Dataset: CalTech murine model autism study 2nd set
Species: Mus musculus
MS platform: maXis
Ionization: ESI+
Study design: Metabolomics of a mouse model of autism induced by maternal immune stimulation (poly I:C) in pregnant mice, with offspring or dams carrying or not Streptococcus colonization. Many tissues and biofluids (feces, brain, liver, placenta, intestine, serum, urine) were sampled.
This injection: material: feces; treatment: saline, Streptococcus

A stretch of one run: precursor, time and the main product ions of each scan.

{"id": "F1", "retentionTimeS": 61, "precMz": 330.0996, "peak_mz": [149.0601, 162.0133, 167.0706, 170.0568, 176.0654, 190.0065, 191.0134, 191.0737, 192.0623, 208.0091, 223.0406, 224.0469, 225.0362, 227.0942, 280.0549, 287.1286, 310.1294, 312.0939, 328.1047, 328.1396, 328.1616, 330.0980], "h": [5, 9, 18, 6, 7, 5, 9, 6, 6, 6, 100, 12, 9, 9, 6, 6, 17, 15, 10, 10, 9, 9]}

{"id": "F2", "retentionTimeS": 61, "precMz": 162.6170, "peak_mz": [84.0815, 84.9050, 100.0719, 103.0235, 112.1089, 117.0565, 122.0392, 127.0749, 129.1360, 134.0197, 137.0332, 137.0581, 138.0602, 140.0210, 144.9391, 146.1422, 146.1638, 147.1684, 151.0673, 152.0372, 154.0993, 155.1079], "h": [2, 2, 2, 2, 3, 2, 2, 2, 7, 1, 3, 100, 10, 2, 1, 5, 40, 10, 2, 2, 6, 2]}

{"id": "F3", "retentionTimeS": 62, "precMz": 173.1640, "peak_mz": [81.9412, 84.0826, 86.0977, 87.1005, 127.0395, 128.0603, 129.0554, 132.0047, 136.0817, 139.0793, 140.9459, 142.1062, 143.1199, 143.9911, 145.1290, 150.0164, 150.1104, 155.0686, 156.1329, 159.0539, 162.0044, 173.1622], "h": [10, 6, 25, 5, 5, 5, 10, 9, 10, 7, 5, 8, 9, 6, 7, 22, 8, 13, 11, 11, 9, 100]}

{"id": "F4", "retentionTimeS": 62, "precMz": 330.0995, "peak_mz": [113.0604, 123.0507, 133.0509, 138.0530, 167.0681, 173.9841, 176.0735, 177.0931, 178.0877, 179.0254, 181.0861, 191.0758, 193.0832, 211.0481, 223.0419, 300.0888, 310.1283, 312.0833, 312.1532, 313.0977, 328.1385, 330.1028], "h": [7, 8, 6, 7, 9, 7, 7, 6, 7, 7, 7, 6, 7, 11, 100, 6, 14, 23, 8, 10, 15, 7]}

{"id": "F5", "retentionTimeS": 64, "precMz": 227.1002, "peak_mz": [86.0969, 114.0527, 120.0462, 120.0785, 127.0325, 135.0345, 137.0802, 139.0388, 140.0761, 147.0471, 154.0473, 156.0669, 159.9641, 168.0773, 177.0521, 181.0657, 182.0869, 190.0448, 198.1095, 205.1579, 211.7596, 224.0888], "h": [27, 29, 36, 48, 28, 30, 28, 43, 45, 36, 100, 33, 28, 27, 27, 35, 53, 29, 36, 37, 50, 29]}

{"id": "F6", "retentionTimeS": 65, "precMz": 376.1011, "peak_mz": [97.0271, 116.0731, 119.0366, 127.0448, 136.0610, 137.0613, 185.0829, 228.1376, 229.9799, 245.0257, 250.0959, 255.1075, 262.1483, 294.2160, 330.1224, 341.1403, 349.1408, 357.1292, 374.0883, 374.1539, 374.2002, 376.1019], "h": [6, 1, 1, 2, 100, 5, 1, 1, 2, 1, 2, 1, 1, 2, 2, 2, 1, 3, 2, 3, 3, 63]}

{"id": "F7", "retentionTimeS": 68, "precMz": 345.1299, "peak_mz": [116.0715, 127.0392, 132.0434, 156.0757, 176.0834, 179.8916, 194.0462, 202.1102, 214.0601, 242.0922, 247.1420, 252.0947, 255.1445, 259.1071, 299.0861, 299.1327, 303.1107, 327.1219, 343.1278, 343.1671, 343.2116, 345.1318], "h": [8, 7, 14, 17, 6, 6, 7, 7, 6, 6, 6, 6, 7, 5, 5, 5, 9, 8, 12, 11, 13, 100]}

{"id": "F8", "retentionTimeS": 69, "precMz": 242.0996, "peak_mz": [86.0949, 102.0506, 108.0450, 112.8610, 119.0676, 127.0584, 129.0697, 130.0641, 132.0863, 136.0786, 160.0208, 174.0555, 179.1173, 183.0751, 187.0559, 195.0588, 200.0597, 201.0694, 214.0370, 223.0641, 223.1040, 242.1013], "h": [16, 14, 17, 18, 15, 14, 13, 15, 17, 16, 14, 17, 15, 18, 22, 17, 18, 15, 15, 32, 26, 100]}

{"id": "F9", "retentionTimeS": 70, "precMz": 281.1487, "peak_mz": [82.0643, 110.0715, 116.0708, 119.0542, 120.0795, 134.0609, 136.0756, 148.0761, 165.0544, 170.0557, 174.0983, 176.0730, 184.0699, 192.1262, 233.1594, 235.1444, 239.1243, 247.1036, 262.1121, 263.1109, 279.1386, 281.1489], "h": [4, 4, 5, 4, 4, 8, 4, 4, 5, 4, 4, 5, 4, 5, 5, 6, 5, 5, 4, 6, 5, 100]}

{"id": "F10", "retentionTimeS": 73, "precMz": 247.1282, "peak_mz": [86.0662, 95.0600, 104.0550, 109.9904, 116.0661, 130.0872, 132.1030, 151.0754, 174.0192, 176.0929, 183.0649, 187.0194, 200.0814, 201.1297, 215.0986, 228.1152, 229.1114, 230.0424, 230.0749, 231.0479, 237.1106, 247.1255], "h": [19, 26, 17, 20, 22, 46, 40, 33, 24, 30, 24, 18, 19, 20, 20, 23, 26, 20, 20, 30, 18, 100]}

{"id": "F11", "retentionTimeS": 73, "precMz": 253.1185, "peak_mz": [84.0805, 116.0722, 120.0785, 136.0747, 137.0575, 138.0697, 140.0361, 148.1129, 166.0860, 175.1256, 186.1188, 189.1039, 195.0620, 199.0815, 201.0800, 210.1307, 230.1321, 235.1058, 235.1297, 250.1040, 250.9605, 253.1195], "h": [23, 18, 18, 34, 27, 20, 27, 43, 55, 22, 17, 16, 18, 24, 17, 18, 18, 36, 29, 22, 19, 100]}

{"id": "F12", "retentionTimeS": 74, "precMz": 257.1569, "peak_mz": [84.0759, 116.0634, 124.0352, 128.1044, 133.0285, 144.0972, 149.0207, 149.0639, 162.0505, 169.1368, 175.1216, 180.1052, 192.0704, 198.1128, 210.0823, 211.0697, 225.0966, 236.1378, 238.1208, 239.1328, 247.1405, 257.1542], "h": [12, 12, 15, 12, 16, 12, 12, 12, 15, 14, 25, 12, 13, 95, 16, 14, 13, 12, 27, 16, 18, 100]}

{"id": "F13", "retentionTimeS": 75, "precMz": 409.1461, "peak_mz": [84.0816, 114.0641, 136.0729, 142.0499, 159.0808, 162.0528, 166.0721, 167.0737, 170.0490, 205.0938, 210.1663, 216.0864, 229.1434, 244.0774, 251.1075, 264.1427, 325.1353, 349.1413, 390.1765, 407.1477, 407.1840, 409.1473], "h": [11, 8, 7, 7, 9, 6, 85, 8, 7, 7, 5, 7, 6, 13, 6, 14, 6, 6, 9, 23, 19, 100]}

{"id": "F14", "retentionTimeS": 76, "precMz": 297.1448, "peak_mz": [126.0541, 133.0625, 192.0296, 193.0350, 222.0742, 231.0255, 232.0558, 233.0523, 236.0918, 236.1296, 239.1034, 244.0630, 245.0461, 254.1417, 262.0647, 263.0751, 264.0873, 279.1312, 295.1327, 295.1593, 295.2033, 297.1422], "h": [11, 17, 31, 19, 14, 12, 19, 11, 13, 15, 11, 14, 10, 11, 33, 15, 13, 12, 21, 19, 20, 100]}

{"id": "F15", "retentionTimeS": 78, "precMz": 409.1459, "peak_mz": [114.0651, 149.0449, 156.0735, 166.0378, 166.0710, 169.0467, 174.0762, 206.0982, 212.1419, 220.0437, 226.1134, 235.1263, 237.1604, 244.0808, 245.0818, 312.1648, 325.1378, 373.1560, 390.1653, 393.1400, 407.1874, 409.1469], "h": [6, 12, 5, 6, 81, 6, 8, 6, 5, 5, 5, 5, 9, 19, 6, 5, 6, 7, 8, 8, 21, 100]}

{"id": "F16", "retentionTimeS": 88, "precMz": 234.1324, "peak_mz": [90.0554, 99.0870, 109.0617, 115.0703, 129.0992, 130.0631, 138.0962, 141.0625, 143.0752, 156.0329, 161.0672, 162.0545, 172.0903, 173.0107, 183.0880, 190.0463, 193.0046, 198.1080, 199.0296, 205.0423, 216.1254, 234.1347], "h": [45, 11, 15, 8, 9, 14, 9, 11, 8, 14, 10, 22, 8, 10, 8, 12, 8, 26, 11, 9, 19, 100]}

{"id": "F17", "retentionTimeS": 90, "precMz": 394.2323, "peak_mz": [84.0794, 116.0707, 130.0854, 149.0632, 187.1259, 192.0667, 198.0659, 206.0853, 206.1197, 207.1082, 218.0798, 221.1262, 228.0943, 253.1234, 253.1557, 295.1432, 377.1525, 391.6747, 392.0909, 392.1798, 392.2245, 394.2348], "h": [8, 11, 6, 9, 7, 7, 6, 9, 57, 8, 6, 6, 8, 6, 7, 7, 10, 9, 7, 23, 12, 100]}

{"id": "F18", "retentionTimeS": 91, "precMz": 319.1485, "peak_mz": [86.0964, 130.0821, 163.0932, 191.0846, 211.0848, 214.0864, 231.0770, 259.1154, 260.0924, 277.1292, 282.1156, 284.1132, 285.1756, 297.7452, 300.1541, 301.1165, 302.1252, 303.1286, 303.2014, 317.1070, 317.1519, 319.1497], "h": [7, 9, 7, 9, 22, 7, 16, 9, 8, 52, 9, 12, 8, 7, 11, 12, 13, 10, 7, 10, 8, 100]}

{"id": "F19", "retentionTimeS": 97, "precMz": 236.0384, "peak_mz": [124.0791, 135.0668, 144.0449, 150.0622, 162.0034, 162.0519, 163.0560, 165.1471, 190.0452, 192.0681, 208.0044, 208.0278, 214.1262, 214.1644, 217.0657, 218.9862, 220.1564, 221.0195, 226.0129, 227.1625, 228.1383, 236.0414], "h": [13, 16, 22, 13, 14, 100, 13, 13, 26, 20, 23, 18, 18, 16, 19, 17, 13, 59, 16, 16, 18, 66]}

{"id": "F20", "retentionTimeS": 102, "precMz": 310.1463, "peak_mz": [86.0930, 107.0508, 112.0836, 113.0900, 116.0703, 121.0696, 146.0257, 148.0240, 161.1067, 168.0637, 248.1286, 251.0887, 264.1385, 265.1363, 290.1146, 291.0930, 292.0761, 292.1615, 293.1378, 295.0928, 308.1804, 310.1471], "h": [1, 1, 1, 2, 1, 1, 18, 1, 1, 1, 1, 1, 1, 1, 1, 1, 1, 2, 1, 1, 6, 100]}

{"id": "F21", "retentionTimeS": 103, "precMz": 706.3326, "peak_mz": [164.0712, 213.0905, 213.1233, 214.1292, 235.1063, 263.1026, 299.0966, 326.2032, 345.1167, 382.1769, 410.1764, 412.1867, 413.1982, 440.1866, 441.1860, 476.2027, 494.2243, 688.3291, 689.3307, 703.2540, 704.3549, 706.3298], "h": [8, 8, 77, 11, 14, 14, 10, 10, 13, 17, 19, 18, 12, 27, 10, 12, 16, 21, 10, 17, 9, 100]}

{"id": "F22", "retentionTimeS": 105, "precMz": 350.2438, "peak_mz": [84.0774, 114.0619, 167.0686, 187.0884, 205.0981, 206.1176, 214.0736, 223.1420, 235.1068, 248.1401, 271.1006, 280.1535, 303.1399, 331.1290, 332.1113, 332.2396, 335.8733, 348.1402, 348.1702, 348.1926, 348.6718, 350.2427], "h": [5, 4, 6, 4, 4, 53, 3, 3, 3, 10, 4, 6, 3, 13, 4, 5, 3, 6, 6, 7, 4, 100]}

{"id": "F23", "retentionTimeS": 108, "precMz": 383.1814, "peak_mz": [86.0975, 116.0702, 158.0245, 166.0878, 173.1296, 180.0680, 198.0736, 198.1081, 201.1205, 208.0968, 215.1402, 217.0628, 220.1314, 226.1052, 249.0864, 319.1273, 338.1585, 339.1114, 381.1120, 381.1830, 381.2535, 383.1844], "h": [8, 18, 11, 11, 19, 8, 12, 11, 16, 18, 9, 12, 8, 29, 13, 9, 9, 8, 12, 100, 14, 46]}

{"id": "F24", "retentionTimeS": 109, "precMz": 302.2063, "peak_mz": [84.0462, 86.0951, 114.0936, 130.0652, 130.1013, 132.1009, 143.0821, 143.1161, 146.0595, 156.0812, 157.1317, 169.0759, 171.1149, 184.0952, 185.1292, 186.1302, 188.0659, 228.1764, 279.1252, 284.0981, 300.1125, 302.2097], "h": [19, 42, 18, 42, 18, 20, 25, 65, 17, 25, 100, 26, 49, 22, 62, 18, 19, 18, 26, 23, 32, 61]}

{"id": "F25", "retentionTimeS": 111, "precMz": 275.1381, "peak_mz": [85.0704, 124.0750, 141.1020, 157.1380, 161.0769, 162.0571, 198.0938, 204.0547, 210.1477, 219.7966, 223.1257, 223.1590, 228.1223, 229.0979, 231.0817, 232.7565, 233.0961, 252.1669, 258.1176, 262.1587, 273.1566, 275.1343], "h": [14, 10, 10, 10, 12, 10, 10, 11, 12, 10, 11, 10, 20, 10, 12, 14, 13, 10, 24, 10, 11, 100]}

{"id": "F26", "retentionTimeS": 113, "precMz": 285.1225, "peak_mz": [112.0873, 120.0802, 128.0580, 129.1011, 134.0607, 141.0973, 144.0756, 195.0887, 199.0660, 201.1306, 206.0829, 223.0868, 241.0695, 265.1415, 266.1390, 267.1130, 267.1591, 268.1233, 269.0944, 283.1032, 283.1645, 285.1247], "h": [15, 11, 11, 11, 15, 9, 12, 21, 11, 10, 20, 14, 10, 11, 11, 26, 12, 11, 13, 16, 18, 100]}

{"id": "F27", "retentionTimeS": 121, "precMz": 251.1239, "peak_mz": [86.0921, 101.0590, 119.0879, 122.0703, 134.0985, 141.0809, 144.0802, 151.1004, 156.0524, 161.0346, 161.0590, 175.1262, 200.1450, 207.0986, 212.1775, 225.1437, 232.1015, 233.0949, 241.0393, 241.1532, 246.0785, 251.1237], "h": [13, 8, 7, 8, 7, 7, 11, 8, 7, 8, 8, 10, 9, 14, 7, 9, 10, 16, 12, 7, 8, 100]}

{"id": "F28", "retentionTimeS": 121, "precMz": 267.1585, "peak_mz": [84.0851, 107.0486, 120.0817, 129.0701, 137.0882, 139.1034, 149.0608, 155.0208, 165.0559, 178.1375, 180.0107, 189.1293, 192.0803, 201.1125, 219.1391, 220.0882, 221.0314, 224.9416, 240.1044, 249.1438, 250.1241, 257.1424], "h": [44, 92, 50, 41, 58, 49, 63, 42, 74, 42, 60, 44, 77, 42, 46, 49, 56, 50, 59, 64, 81, 100]}

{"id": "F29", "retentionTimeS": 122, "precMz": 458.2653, "peak_mz": [86.0957, 123.0425, 128.0677, 149.0581, 205.1320, 206.1176, 207.1174, 221.1246, 222.1104, 236.1304, 276.2067, 293.1877, 294.2135, 310.2094, 315.1306, 441.2339, 442.2365, 456.1234, 456.1881, 456.2055, 456.2568, 458.2654], "h": [3, 3, 2, 2, 6, 21, 3, 5, 20, 3, 5, 3, 4, 3, 3, 5, 3, 3, 4, 5, 3, 100]}

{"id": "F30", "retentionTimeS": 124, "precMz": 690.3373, "peak_mz": [170.0823, 212.0752, 213.1222, 214.1274, 248.0967, 249.0970, 266.1047, 283.1057, 301.1203, 311.1077, 319.1318, 329.1155, 347.1263, 424.1885, 478.2229, 636.3093, 637.3096, 672.3344, 673.3242, 687.3204, 688.3333, 690.3381], "h": [4, 11, 100, 12, 8, 4, 5, 8, 11, 11, 7, 11, 8, 9, 4, 9, 5, 18, 5, 5, 9, 67]}

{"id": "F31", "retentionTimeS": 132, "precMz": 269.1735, "peak_mz": [84.0804, 86.0950, 88.0781, 110.0764, 116.0678, 139.1113, 171.0785, 178.1187, 191.0624, 192.1474, 193.1237, 197.1216, 200.1460, 208.0983, 211.0349, 219.0977, 227.0738, 233.1612, 240.1274, 241.0358, 267.1268, 269.1718], "h": [22, 31, 17, 20, 22, 19, 17, 22, 17, 17, 34, 31, 20, 21, 20, 22, 21, 37, 22, 21, 19, 100]}

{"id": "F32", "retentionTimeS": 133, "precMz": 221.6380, "peak_mz": [81.0665, 107.0483, 120.0514, 121.0514, 144.0746, 145.0384, 146.0333, 149.0556, 153.0782, 159.0542, 161.0556, 170.0700, 192.0530, 199.0859, 205.0426, 205.0572, 206.0446, 206.1135, 216.1416, 220.0649, 220.1004, 220.1360], "h": [6, 100, 7, 6, 6, 8, 11, 9, 6, 10, 8, 10, 6, 6, 6, 7, 6, 25, 7, 6, 7, 20]}

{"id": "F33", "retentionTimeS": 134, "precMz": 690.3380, "peak_mz": [116.0701, 164.0702, 213.1235, 214.1253, 242.1484, 248.0955, 258.1076, 266.1020, 301.1203, 311.1047, 326.2043, 329.1170, 347.1216, 424.1785, 442.2002, 460.2115, 636.3093, 672.3190, 687.2442, 688.2869, 688.3853, 690.3397], "h": [7, 7, 100, 10, 5, 14, 6, 7, 12, 5, 7, 11, 14, 5, 6, 8, 9, 13, 5, 6, 12, 47]}

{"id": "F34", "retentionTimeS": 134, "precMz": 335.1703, "peak_mz": [84.0829, 86.0975, 112.0914, 123.0421, 137.0634, 148.0704, 187.0823, 205.0861, 219.1186, 221.0935, 245.0925, 250.1401, 259.1166, 260.1214, 291.1443, 297.1839, 302.1224, 315.2112, 315.6574, 333.1036, 333.1673, 333.2179], "h": [20, 14, 11, 11, 12, 15, 9, 8, 9, 10, 25, 11, 32, 9, 63, 10, 26, 9, 9, 10, 100, 21]}

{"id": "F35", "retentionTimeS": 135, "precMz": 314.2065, "peak_mz": [86.0934, 151.0750, 157.1345, 172.1084, 179.0673, 185.1251, 197.0797, 202.1360, 209.0788, 225.0744, 237.1065, 251.0902, 253.1103, 268.1678, 269.1005, 270.1014, 293.1489, 296.1803, 312.1423, 312.1826, 312.2163, 314.2083], "h": [5, 6, 9, 18, 14, 5, 4, 4, 10, 40, 5, 7, 5, 6, 33, 9, 5, 5, 7, 12, 5, 100]}

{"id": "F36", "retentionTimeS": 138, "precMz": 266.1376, "peak_mz": [107.0476, 108.0515, 118.0853, 150.9223, 165.1043, 173.0609, 176.0411, 177.0519, 181.1000, 182.0924, 184.0909, 186.0500, 207.1144, 219.1435, 220.1420, 227.1493, 229.1326, 244.1590, 248.1356, 250.1330, 264.1273, 266.1383], "h": [51, 24, 31, 22, 20, 29, 21, 24, 20, 35, 20, 28, 22, 26, 35, 21, 37, 30, 26, 21, 30, 100]}

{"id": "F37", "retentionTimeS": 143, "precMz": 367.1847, "peak_mz": [110.0585, 129.0997, 130.0529, 136.0743, 140.0693, 146.0444, 164.0697, 165.0737, 180.0637, 182.0802, 188.1431, 198.0770, 205.1223, 321.1373, 331.2281, 347.1197, 348.2032, 349.2351, 350.1671, 365.1555, 365.2136, 367.1864], "h": [22, 9, 9, 28, 13, 11, 49, 10, 19, 100, 11, 24, 10, 12, 12, 11, 10, 16, 10, 11, 29, 14]}

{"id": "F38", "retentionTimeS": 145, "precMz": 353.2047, "peak_mz": [126.0884, 133.0627, 136.0745, 137.0553, 150.0527, 160.1135, 164.0668, 190.0494, 210.1119, 211.1158, 217.0985, 219.1091, 306.9123, 307.1138, 311.1221, 324.7118, 335.1818, 338.2090, 351.1002, 351.1450, 351.1909, 353.2095], "h": [19, 10, 15, 9, 12, 10, 31, 10, 100, 11, 10, 11, 11, 11, 9, 10, 11, 10, 10, 11, 32, 46]}

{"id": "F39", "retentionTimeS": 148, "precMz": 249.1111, "peak_mz": [84.0813, 121.0667, 121.0973, 123.0444, 142.0779, 155.0199, 159.0818, 171.0825, 182.2291, 184.9276, 186.0784, 187.0739, 189.0285, 198.0668, 201.0516, 202.0871, 215.0473, 227.1188, 234.1472, 235.1327, 247.1304, 249.1114], "h": [9, 10, 8, 9, 8, 7, 21, 8, 7, 9, 8, 9, 7, 10, 8, 16, 7, 8, 10, 11, 7, 100]}

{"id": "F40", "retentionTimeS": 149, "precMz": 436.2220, "peak_mz": [125.0286, 146.0356, 146.0637, 149.0604, 243.1656, 263.0709, 265.0801, 290.0768, 291.0636, 292.0627, 292.2063, 294.0890, 348.1223, 349.1267, 418.2142, 419.2033, 420.2029, 433.7061, 434.1238, 434.1811, 434.2353, 436.2241], "h": [3, 10, 3, 5, 4, 7, 7, 5, 20, 3, 5, 5, 23, 9, 4, 13, 4, 4, 4, 4, 7, 100]}

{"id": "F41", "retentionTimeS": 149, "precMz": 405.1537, "peak_mz": [85.0634, 128.0684, 130.0868, 149.0932, 161.0590, 162.0603, 167.0671, 182.0824, 193.0817, 202.1126, 203.0650, 204.0762, 221.0795, 227.0997, 271.0669, 272.0888, 326.1751, 327.1764, 332.6767, 357.1318, 388.1918, 403.2433], "h": [23, 20, 24, 20, 100, 22, 32, 24, 21, 22, 50, 22, 58, 21, 21, 26, 20, 22, 20, 23, 23, 30]}

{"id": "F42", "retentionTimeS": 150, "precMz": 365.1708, "peak_mz": [120.0776, 129.0726, 136.0747, 137.0576, 140.0705, 149.0603, 182.0790, 189.1206, 201.0969, 229.0987, 236.0674, 245.1099, 271.1040, 272.1035, 289.1168, 301.1179, 319.1319, 320.1429, 331.1248, 363.1538, 363.1821, 363.2233], "h": [21, 18, 37, 20, 24, 18, 20, 21, 19, 25, 19, 18, 100, 22, 51, 75, 89, 21, 29, 21, 30, 30]}

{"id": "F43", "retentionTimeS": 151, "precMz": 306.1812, "peak_mz": [75.0323, 86.0960, 95.0477, 113.0437, 114.0610, 120.0761, 123.0419, 126.0893, 129.1000, 135.0821, 140.0766, 177.0888, 183.1172, 186.1209, 201.0502, 229.1351, 273.1730, 287.1008, 287.1225, 300.1657, 304.1602, 306.1783], "h": [18, 69, 18, 18, 17, 24, 20, 25, 32, 30, 18, 17, 20, 29, 19, 21, 23, 25, 24, 17, 25, 100]}

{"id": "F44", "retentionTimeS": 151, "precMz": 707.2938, "peak_mz": [136.0730, 143.0818, 181.0503, 271.0615, 336.1560, 369.0918, 386.1335, 411.1418, 463.1851, 464.1854, 473.1684, 580.2310, 581.2283, 679.3004, 690.2736, 704.2357, 704.2766, 704.3307, 704.8294, 705.2633, 705.3303, 707.2872], "h": [24, 11, 18, 16, 11, 15, 13, 15, 53, 16, 12, 43, 20, 13, 12, 13, 11, 11, 11, 16, 17, 100]}

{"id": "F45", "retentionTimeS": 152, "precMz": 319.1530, "peak_mz": [84.0819, 107.0499, 116.0693, 123.0435, 125.0624, 133.0652, 137.0616, 149.0596, 152.0334, 159.0808, 172.0765, 175.0758, 177.0873, 210.1010, 229.1370, 281.1137, 283.1349, 284.1357, 301.1448, 302.1455, 317.1165, 317.1555], "h": [14, 52, 21, 77, 13, 24, 13, 45, 27, 69, 13, 32, 29, 13, 14, 14, 100, 30, 26, 16, 15, 20]}

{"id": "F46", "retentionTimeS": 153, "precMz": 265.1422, "peak_mz": [109.1023, 116.0681, 121.0666, 125.0584, 130.0890, 135.0781, 143.0854, 155.1273, 159.1196, 163.0579, 167.0670, 175.0729, 179.0789, 189.0725, 203.1033, 207.1103, 229.1219, 241.0560, 247.1276, 249.1117, 256.1519, 265.1403], "h": [23, 14, 16, 16, 15, 24, 19, 16, 20, 14, 14, 16, 18, 14, 43, 18, 21, 15, 22, 18, 17, 100]}

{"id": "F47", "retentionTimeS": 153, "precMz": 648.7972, "peak_mz": [120.0790, 127.0854, 133.0673, 137.0601, 177.0535, 217.0843, 244.0973, 245.0811, 261.1251, 284.1045, 321.1418, 363.1573, 388.1890, 451.2771, 458.2670, 470.1688, 636.7569, 645.2896, 645.3270, 646.2779, 647.2811, 648.7996], "h": [25, 16, 15, 23, 18, 21, 21, 33, 15, 17, 25, 17, 20, 18, 18, 16, 19, 19, 16, 19, 25, 100]}

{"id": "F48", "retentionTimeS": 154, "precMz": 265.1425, "peak_mz": [81.0692, 95.0853, 107.0464, 109.0641, 115.0558, 121.0991, 129.0539, 133.0983, 159.0802, 161.0953, 171.0205, 175.1433, 193.0877, 194.1158, 199.1127, 203.1049, 204.1012, 217.1223, 234.1543, 241.0614, 247.1305, 265.1397], "h": [13, 13, 11, 16, 15, 16, 12, 16, 11, 12, 11, 11, 16, 12, 15, 14, 11, 26, 13, 11, 32, 100]}

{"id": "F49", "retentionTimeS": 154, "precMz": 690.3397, "peak_mz": [116.0713, 182.0597, 189.0884, 212.0807, 213.1239, 214.1274, 230.0871, 248.0921, 266.0962, 283.0934, 301.1214, 329.1159, 347.1277, 394.1797, 442.2024, 478.2284, 636.2993, 637.3121, 672.3276, 687.2590, 688.3181, 690.3381], "h": [6, 5, 5, 6, 100, 17, 5, 16, 9, 5, 8, 17, 11, 8, 9, 8, 7, 7, 14, 7, 6, 39]}

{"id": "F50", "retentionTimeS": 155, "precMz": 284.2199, "peak_mz": [85.0288, 116.0685, 117.0662, 123.0267, 141.0788, 148.0525, 159.0626, 173.1280, 179.0956, 185.2025, 187.0981, 193.1124, 207.1083, 216.1581, 220.9924, 248.2093, 266.2098, 267.1530, 269.1765, 271.1057, 271.1542, 284.2237], "h": [19, 10, 11, 14, 12, 12, 11, 12, 12, 11, 11, 11, 14, 14, 11, 22, 18, 14, 12, 14, 12, 100]}

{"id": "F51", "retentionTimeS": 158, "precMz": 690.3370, "peak_mz": [116.0693, 164.0698, 182.0793, 212.0714, 213.1218, 214.1242, 230.0856, 248.0940, 301.1220, 311.1034, 319.1396, 326.2088, 329.1177, 347.1082, 460.2142, 672.3308, 673.3332, 687.2131, 687.3425, 688.2436, 688.3163, 690.3373], "h": [7, 8, 22, 9, 100, 9, 6, 12, 13, 10, 6, 7, 20, 6, 6, 9, 6, 6, 5, 5, 8, 67]}

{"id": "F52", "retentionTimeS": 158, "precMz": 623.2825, "peak_mz": [136.0766, 146.0600, 159.0893, 182.0786, 188.0696, 205.0972, 206.0997, 245.1276, 273.1244, 274.1230, 301.1176, 306.1417, 318.1399, 393.9729, 402.1661, 420.1567, 420.1939, 462.1908, 588.2416, 606.2601, 621.2176, 623.2803], "h": [83, 97, 34, 18, 100, 98, 15, 18, 59, 19, 23, 50, 16, 16, 21, 15, 21, 15, 29, 80, 19, 38]}

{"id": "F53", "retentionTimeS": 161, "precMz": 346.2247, "peak_mz": [84.0809, 91.0557, 97.0271, 109.1037, 116.0683, 137.0619, 141.0638, 149.0768, 155.0519, 200.1340, 204.0585, 207.0533, 211.1284, 213.1152, 221.0914, 273.1812, 284.1204, 299.1028, 301.1138, 326.2022, 344.2180, 346.2220], "h": [25, 29, 18, 19, 35, 49, 22, 18, 21, 23, 28, 39, 17, 19, 22, 20, 18, 21, 18, 20, 100, 71]}

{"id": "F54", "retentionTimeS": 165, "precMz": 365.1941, "peak_mz": [123.0436, 137.0603, 149.0568, 168.0764, 169.1014, 181.1012, 237.1650, 255.1717, 257.1937, 263.0794, 271.1656, 283.1678, 284.1728, 301.1742, 302.1763, 319.1866, 329.1699, 345.2184, 347.1791, 363.1529, 363.1853, 365.1953], "h": [22, 43, 55, 22, 24, 24, 34, 30, 29, 23, 42, 44, 33, 100, 28, 36, 77, 23, 38, 23, 32, 79]}

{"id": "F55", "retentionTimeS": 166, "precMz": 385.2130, "peak_mz": [86.0961, 107.0502, 108.0431, 137.0656, 150.0923, 177.0578, 220.1330, 221.1392, 237.0961, 237.1592, 238.1652, 252.0447, 273.1012, 283.0984, 337.0858, 339.1054, 342.2035, 370.2280, 383.0592, 383.2018, 383.2398, 385.2152], "h": [12, 10, 7, 5, 5, 8, 69, 9, 5, 32, 7, 5, 7, 10, 5, 5, 5, 6, 5, 18, 10, 100]}

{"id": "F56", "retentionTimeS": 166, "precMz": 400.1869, "peak_mz": [84.0786, 116.0724, 137.0591, 149.0979, 165.0184, 168.0806, 211.0933, 231.0681, 281.1330, 283.0714, 290.1815, 343.6734, 352.6778, 358.1012, 363.1389, 363.1755, 365.0692, 368.1225, 381.2006, 383.1809, 398.1810, 398.2338], "h": [48, 42, 30, 28, 27, 24, 100, 23, 23, 48, 34, 38, 24, 24, 25, 23, 24, 26, 27, 26, 62, 80]}

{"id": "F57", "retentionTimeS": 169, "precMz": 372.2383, "peak_mz": [90.0539, 95.0487, 130.0852, 135.1132, 136.0585, 137.0588, 144.0992, 149.0632, 149.0979, 168.8682, 174.1069, 198.1019, 201.0998, 226.0895, 258.1508, 261.0121, 295.1595, 333.1728, 345.1345, 357.1935, 370.1945, 372.2360], "h": [5, 5, 8, 6, 5, 11, 5, 6, 6, 5, 6, 14, 5, 11, 7, 5, 6, 4, 6, 5, 8, 100]}

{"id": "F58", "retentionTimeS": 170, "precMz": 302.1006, "peak_mz": [107.0486, 113.0745, 113.0943, 121.0626, 128.0755, 135.0244, 136.0379, 146.0565, 154.0480, 185.1299, 203.1122, 217.2138, 220.8935, 246.1114, 255.0982, 256.1065, 258.0603, 269.1862, 284.2349, 296.1147, 300.1909, 300.2405], "h": [24, 13, 15, 11, 14, 11, 100, 11, 47, 13, 11, 15, 13, 14, 20, 21, 19, 13, 11, 11, 20, 18]}

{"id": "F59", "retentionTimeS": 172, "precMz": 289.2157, "peak_mz": [79.0550, 91.0570, 128.0713, 133.1019, 135.0847, 159.1057, 160.1196, 161.1237, 186.1356, 200.0614, 211.1370, 221.1207, 235.1325, 238.1016, 245.1950, 247.1475, 249.1109, 254.1479, 271.2075, 272.2097, 275.1368, 289.2140], "h": [13, 20, 13, 25, 15, 15, 15, 16, 18, 14, 19, 17, 19, 15, 16, 16, 14, 19, 31, 27, 14, 100]}

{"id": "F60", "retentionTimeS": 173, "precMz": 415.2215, "peak_mz": [107.0473, 127.0858, 137.0573, 138.0632, 161.0620, 179.0653, 207.0632, 208.0543, 220.1325, 221.1337, 237.1581, 238.1593, 250.1432, 251.1450, 267.1693, 271.1671, 395.2834, 413.1194, 413.2232, 413.2437, 413.2921, 415.2240], "h": [4, 3, 25, 7, 3, 6, 7, 3, 27, 6, 22, 5, 31, 4, 28, 3, 5, 4, 6, 5, 7, 100]}

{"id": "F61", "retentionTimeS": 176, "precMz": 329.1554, "peak_mz": [84.0785, 123.0426, 133.0617, 136.0634, 137.0383, 144.0637, 149.0603, 157.0997, 163.0791, 175.1355, 204.0646, 205.0799, 209.1045, 213.1096, 215.0899, 271.1095, 310.2018, 312.1884, 327.1162, 327.2138, 327.2641, 329.1559], "h": [7, 9, 10, 8, 7, 6, 12, 7, 6, 6, 7, 7, 6, 7, 6, 6, 6, 7, 9, 8, 6, 100]}

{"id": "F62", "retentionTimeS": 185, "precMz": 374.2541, "peak_mz": [122.0365, 137.0590, 138.0636, 161.0553, 188.0447, 191.0674, 203.0704, 219.0642, 225.0925, 254.0941, 267.1016, 285.1106, 295.0959, 297.1672, 309.1099, 327.1233, 328.1255, 337.1053, 355.1188, 356.1194, 372.2196, 374.2532], "h": [4, 100, 7, 4, 4, 19, 8, 38, 5, 4, 7, 10, 9, 4, 5, 41, 8, 11, 44, 9, 6, 23]}

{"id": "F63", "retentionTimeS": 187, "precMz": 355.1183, "peak_mz": [81.0685, 111.0800, 134.0875, 137.0592, 138.0604, 149.0631, 159.1149, 162.0811, 215.1252, 219.0626, 220.0667, 235.1333, 256.0325, 289.2095, 299.2000, 327.1259, 336.1738, 336.2212, 337.1119, 353.1999, 353.2471, 355.1196], "h": [16, 16, 15, 100, 17, 17, 22, 16, 18, 55, 23, 17, 18, 15, 29, 46, 16, 18, 17, 46, 29, 83]}
